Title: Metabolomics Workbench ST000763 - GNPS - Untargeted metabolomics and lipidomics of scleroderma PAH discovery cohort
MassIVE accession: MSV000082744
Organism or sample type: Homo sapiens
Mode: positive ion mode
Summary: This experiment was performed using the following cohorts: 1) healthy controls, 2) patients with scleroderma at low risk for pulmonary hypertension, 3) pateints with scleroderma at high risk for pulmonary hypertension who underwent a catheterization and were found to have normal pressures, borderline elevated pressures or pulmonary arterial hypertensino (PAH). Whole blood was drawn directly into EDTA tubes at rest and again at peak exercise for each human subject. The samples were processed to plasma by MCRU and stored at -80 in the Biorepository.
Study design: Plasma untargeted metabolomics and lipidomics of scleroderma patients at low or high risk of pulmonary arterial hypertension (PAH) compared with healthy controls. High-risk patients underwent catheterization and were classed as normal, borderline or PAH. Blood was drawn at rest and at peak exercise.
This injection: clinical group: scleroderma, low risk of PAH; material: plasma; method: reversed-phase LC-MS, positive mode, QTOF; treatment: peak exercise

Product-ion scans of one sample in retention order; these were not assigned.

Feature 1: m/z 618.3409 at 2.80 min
strong (>30%): 618.3495 531.2709
medium (5-30%): 88.1132 88.0769 119.0858 397.2002
weak (<5%): 263.1272 411.1804 559.1649 133.0631 307.1157 235.1474 560.3600 277.1073 243.0999 338.2395

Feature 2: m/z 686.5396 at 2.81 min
strong (>30%): 686.5384
medium (5-30%): 669.5070 623.4667 370.1907 503.3744
weak (<5%): 669.3152 626.3679 459.2822 650.4125 133.0891 184.0731 177.1129 650.4385 669.4645 650.3773 88.0773 481.3558 669.4226 413.2209 651.5135 626.2886 604.4072 566.3672 299.2874 343.0251 343.3232 669.3336 668.4370

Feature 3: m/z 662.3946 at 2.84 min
strong (>30%): 662.3919
medium (5-30%): 88.1127 433.1503 617.2034
weak (<5%): 602.3598 184.0716 88.0771 617.1420 377.0989 602.2559 601.2138

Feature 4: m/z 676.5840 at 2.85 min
strong (>30%): 676.5854 616.1735
medium (5-30%): 100.1129 184.0706 557.1548
weak (<5%): 616.4228 577.4660 434.1576 279.2354 559.4759 577.2498 102.1275 596.5089 101.1179 640.4459

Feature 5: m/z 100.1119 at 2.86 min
strong (>30%): 55.0577 83.0873 100.1140
weak (<5%): 53.0424

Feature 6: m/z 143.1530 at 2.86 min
strong (>30%): 143.1539
medium (5-30%): 101.1088 59.0636 84.0825
weak (<5%): 102.0930 60.0488 58.0677 96.0814

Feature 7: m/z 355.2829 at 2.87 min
strong (>30%): 355.2837
medium (5-30%): 338.1750 337.2115 338.2490 234.8980 190.9076 295.1910 232.9587 295.1777
weak (<5%): 166.0800 100.1155 337.0573 57.0712 294.9553 81.0681 255.1350 142.1226 243.0594 57.0780 211.1273 88.1148 67.0539 102.0875 214.1538 165.0711 127.1046

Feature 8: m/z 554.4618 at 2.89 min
strong (>30%): 554.4601 371.1012 537.4360
medium (5-30%): 355.0674 223.0631 266.9998 281.0503 420.1828 537.1561
weak (<5%): 133.0857 207.0335 494.2214 89.0580 327.2070 537.1406 59.0657 177.1104 327.1919 341.0221 299.3014 88.0784

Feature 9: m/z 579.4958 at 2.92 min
strong (>30%): 579.4930
medium (5-30%): 561.4813 534.2814 59.0637 543.4691
weak (<5%): 119.0840 120.0854 544.4119 293.2490 399.2018 519.2523 543.4887 281.2550 377.3663 533.2962 100.1136 519.3504 462.3598 449.3570 419.3895 561.3575 525.4785 467.3718 185.1137 459.2301 413.1895 413.3465 562.3303

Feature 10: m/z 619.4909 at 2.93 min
strong (>30%): 619.4875
medium (5-30%): 339.2481 532.2754 88.1132
weak (<5%): 88.0769 531.2712 119.0843 89.1164 397.1966 398.2034 337.2323

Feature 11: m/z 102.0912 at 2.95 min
strong (>30%): 60.0475 102.0932
medium (5-30%): 60.0837 58.0668 74.0991
weak (<5%): 57.0687 85.0958 59.0639

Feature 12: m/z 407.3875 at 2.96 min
strong (>30%): 372.3193 390.3372 365.2101
medium (5-30%): 100.1141 264.1318 308.1915 389.3338 324.2115 308.1600 389.3818 222.1311 363.2292 349.2179 84.0785 263.1555 262.1353 371.3181 389.3152 284.2663 347.2307 347.2905 181.1588 71.0878 283.2560 282.1429 199.0067 242.9537 390.3234

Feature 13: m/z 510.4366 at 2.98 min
strong (>30%): 510.4336 493.4066
medium (5-30%): 133.0847 492.3425 184.0714 283.1763
weak (<5%): 88.1105 104.1071 89.0612 177.1090 493.3692 299.2890 100.1128 343.3217 88.0744 184.0833 57.0709 492.4223 59.0597 153.0934 71.0862 149.1325 299.2979 283.1606 475.3547 449.3814 433.2671 183.1293

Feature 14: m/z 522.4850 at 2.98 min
strong (>30%): 522.4885 505.4261 469.4016 100.1128 184.0716 487.4066 505.4055
medium (5-30%): 504.3281 505.3329 357.2741 451.3943 462.1934 83.0916 131.0895 505.2686 423.3978 423.2547 95.0913 88.1172 104.1086 487.4267
weak (<5%): 187.1488 505.2393 240.2345 405.2343 403.3527 111.1160 173.1347

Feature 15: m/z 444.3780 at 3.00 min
strong (>30%): 444.3825
medium (5-30%): 59.0629 100.1125 299.1670 427.2835 324.2298 408.3862
weak (<5%): 399.2502

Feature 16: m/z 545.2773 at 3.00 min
strong (>30%): 435.1698 545.2781 229.0017
medium (5-30%): 183.0429 379.1079 165.0323
weak (<5%): 397.1904 144.9471 361.1002 323.0423 305.0374 98.9919

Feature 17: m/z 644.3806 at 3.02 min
strong (>30%): 644.3840 435.1696 545.2830
medium (5-30%): 459.2783 229.0011 379.1057 371.2120 183.0429 531.2901
weak (<5%): 133.0950 100.1100 397.1961 59.0632 119.0830 627.4520 609.4323 545.1141 263.1227

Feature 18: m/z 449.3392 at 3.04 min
strong (>30%): 367.2905 59.0647 285.1632 366.1972 117.0078 165.0266 243.0088
medium (5-30%): 366.2296 83.0504 243.0260 213.0089 147.0191

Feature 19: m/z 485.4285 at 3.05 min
strong (>30%): 485.4264 100.1126
medium (5-30%): 324.2251 384.2551 323.2236 384.2338 444.3009
weak (<5%): 88.1158 324.2386 443.1786 244.1840 365.2511 302.9491 101.1178 323.2417 59.0623 365.2093 119.0834 260.9554 83.0832 425.3090 398.2472 384.2830 133.0554

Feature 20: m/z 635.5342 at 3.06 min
strong (>30%): 355.2141 635.5298
medium (5-30%): 59.0622 633.4268 329.2418 353.1985 337.2062 536.3362 100.1096 101.1136
weak (<5%): 319.1890

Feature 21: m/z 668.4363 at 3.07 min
strong (>30%): 668.4397 608.4958 324.2289 310.2225 569.3926 323.2247
medium (5-30%): 309.2095 383.2437 651.3244 100.1128 608.5193 651.4545 608.2740 59.0618 119.0875 623.3019 310.2109 88.0729 278.1590 384.1613
weak (<5%): 564.2542 622.1597 608.2410 595.2783

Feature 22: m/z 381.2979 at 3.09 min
strong (>30%): 381.2963
medium (5-30%): 323.2289 363.3073
weak (<5%): 260.9645 298.1513 263.1361 84.0835 185.1432 205.0216 196.0975 185.0933 100.1112 102.0931 222.1248 123.1270 119.0841 209.0859 163.0805 154.0633 282.1917 255.1309 88.1133 81.0734

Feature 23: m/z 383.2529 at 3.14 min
strong (>30%): 323.2243 383.2516
weak (<5%): 341.2337 324.2259 309.2100

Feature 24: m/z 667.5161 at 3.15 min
strong (>30%): 667.5144
medium (5-30%): 309.2093 323.2248 607.4913 383.2466
weak (<5%): 308.2321 327.2214 415.2811 365.2367 88.0772 341.2372 649.4980

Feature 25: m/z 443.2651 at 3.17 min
strong (>30%): 323.2255 309.2104 383.2477
medium (5-30%): 383.2767
weak (<5%): 401.2653 341.2513 322.2098 100.1148

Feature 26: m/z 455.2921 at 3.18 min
strong (>30%): 455.2898
medium (5-30%): 414.2627
weak (<5%): 59.0619

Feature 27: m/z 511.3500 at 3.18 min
strong (>30%): 511.3446 59.0638
medium (5-30%): 451.2388 184.0732 451.2718
weak (<5%): 104.1081 113.0548

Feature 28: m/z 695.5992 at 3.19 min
strong (>30%): 351.3079 695.5968
medium (5-30%): 635.4540 580.5398
weak (<5%): 350.3058 355.2189 116.1049 184.0729 59.0623 351.0616

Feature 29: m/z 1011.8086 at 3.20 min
strong (>30%): 667.5146 1011.8041
medium (5-30%): 727.5419
weak (<5%): 309.2084 951.6232 951.7025 635.4955 401.2596 383.2434 951.5914 727.4142 653.4969 951.7996

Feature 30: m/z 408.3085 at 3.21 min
strong (>30%): 149.0221 250.1773 408.3065 391.2846 221.1746
medium (5-30%): 362.3023 266.1721 279.1584 81.0206 167.0321 164.1045 206.1497 220.1643 178.1195 222.1812
weak (<5%): 192.1351 150.0869 249.2072 367.2823 94.0259 307.2474 248.1641 325.1844 100.1143 113.1337 261.1504 278.2074 373.1929
